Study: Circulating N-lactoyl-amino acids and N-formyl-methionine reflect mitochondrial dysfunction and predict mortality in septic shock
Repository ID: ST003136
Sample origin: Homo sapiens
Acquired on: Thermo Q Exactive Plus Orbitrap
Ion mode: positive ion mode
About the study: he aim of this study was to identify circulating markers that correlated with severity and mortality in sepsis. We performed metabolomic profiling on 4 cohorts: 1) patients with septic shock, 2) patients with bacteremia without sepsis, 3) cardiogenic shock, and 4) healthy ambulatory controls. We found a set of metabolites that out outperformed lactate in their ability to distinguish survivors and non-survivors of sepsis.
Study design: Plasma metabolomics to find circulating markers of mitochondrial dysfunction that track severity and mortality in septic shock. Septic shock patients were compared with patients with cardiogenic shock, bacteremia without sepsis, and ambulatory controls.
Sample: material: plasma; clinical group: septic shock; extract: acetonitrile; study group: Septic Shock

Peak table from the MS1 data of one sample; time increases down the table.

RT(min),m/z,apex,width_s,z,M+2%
6.33,186.124,1.1e5,5,-,-
6.33,217.082,1.1e5,4,-,-
6.33,312.069,1.1e5,4,-,-
6.33,126.103,1.0e5,9,-,-
6.33,288.087,1.0e5,16,-,-
6.33,289.072,9.9e4,9,-,-
6.35,447.107,1.8e6,7,1,-
6.35,110.071,1.6e6,22,1,-
6.35,376.142,7.9e5,14,-,-
6.35,469.089,7.9e5,7,1,-
6.35,367.121,3.3e5,6,-,-
6.35,278.124,3.1e5,5,-,-
6.35,187.071,1.8e5,5,-,-
6.35,228.096,1.5e5,5,-,-
6.35,585.200,1.4e5,7,-,-
6.35,263.087,1.3e5,6,-,-
6.35,379.150,1.2e5,13,-,-
6.35,157.074,1.1e5,21,-,-
6.35,96.068,1.0e5,9,-,-
6.35,332.145,1.0e5,18,-,-
6.35,206.114,9.2e4,5,-,-
6.37,491.071,2.6e5,6,-,-
6.37,513.053,1.5e5,5,-,-
6.37,255.134,1.3e5,6,-,-
6.37,223.054,1.1e5,6,-,-
6.39,128.950,1.2e5,6,-,-
6.41,102.091,1.9e6,23,-,-
6.41,274.910,8.0e5,11,-,-
6.41,171.169,7.1e5,24,1,-
6.41,205.082,4.3e5,10,-,-
6.41,318.900,3.4e5,11,-,-
6.41,316.921,3.4e5,11,-,-
6.41,162.113,3.2e5,25,-,-
6.41,264.090,2.4e5,12,-,-
6.41,246.080,1.7e5,11,-,-
6.41,263.124,1.4e5,8,-,-
6.41,446.846,1.0e5,7,-,-
6.43,257.074,6.1e5,7,1,-
6.43,304.150,4.5e5,6,1,-
6.43,213.048,4.2e5,6,-,-
6.43,232.129,2.4e5,5,-,-
6.43,286.151,2.4e5,6,-,-
6.43,279.056,2.3e5,7,-,-
6.43,257.062,2.0e5,8,-,-
6.43,145.134,1.9e5,11,-,-
6.43,337.153,1.4e5,10,-,-
6.43,180.087,1.4e5,17,-,-
6.43,301.038,1.3e5,6,-,-
6.43,246.109,1.3e5,10,-,-
6.43,213.123,1.1e5,7,-,-
6.43,697.228,1.1e5,6,-,-
6.43,257.012,9.7e4,5,-,-
6.43,279.044,9.4e4,6,-,-
6.43,326.132,9.3e4,5,-,-
6.45,372.190,1.4e6,11,-,-
6.45,191.066,1.2e6,7,1,-
6.45,349.111,5.3e5,5,1,-
6.45,262.104,1.6e5,15,-,-
6.45,76.076,1.4e5,22,-,-
6.45,399.128,1.0e5,9,-,-
6.45,675.246,9.8e4,10,-,-
6.47,70.065,1.8e5,10,-,-
6.47,259.140,1.1e5,9,-,-
6.49,365.203,1.0e6,6,1,-
6.49,346.020,5.5e5,7,-,-
6.49,371.223,4.9e5,6,-,-
6.49,147.113,2.3e5,23,-,-
6.49,368.002,1.4e5,6,-,-
6.49,145.097,1.3e5,6,-,-
6.49,141.066,9.5e4,21,-,-
6.51,276.119,1.8e6,6,1,-
6.51,393.120,1.6e6,10,-,-
6.51,118.086,1.5e6,21,1,-
6.51,298.053,8.7e5,7,1,8
6.51,124.087,4.8e5,23,1,8
6.51,194.118,2.3e5,21,-,-
6.51,320.035,2.2e5,6,-,-
6.51,298.101,2.2e5,6,-,-
6.51,359.124,2.2e5,21,-,-
6.51,392.116,2.1e5,10,-,-
6.51,371.187,2.1e5,11,-,-
6.51,171.076,1.8e5,78,-,-
6.51,194.033,1.3e5,21,-,-
6.51,111.055,1.3e5,22,-,-
6.51,430.162,1.2e5,18,-,-
6.51,244.140,1.1e5,7,-,-
6.51,395.117,1.1e5,10,-,-
6.53,142.939,1.8e6,4,-,-
6.53,204.913,3.5e5,7,-,-
6.53,241.070,3.3e5,17,2,-
6.53,292.103,3.2e5,6,-,-
6.53,246.924,2.6e5,7,-,-
6.53,260.074,2.0e5,6,-,-
6.53,270.885,1.6e5,9,-,-
6.53,149.056,1.4e5,25,-,-
6.53,136.022,1.3e5,22,-,-
6.53,310.877,9.8e4,9,-,-
6.53,108.056,9.2e4,18,-,-
6.55,164.921,1.6e6,7,-,-
6.55,70.065,8.6e5,5,-,-
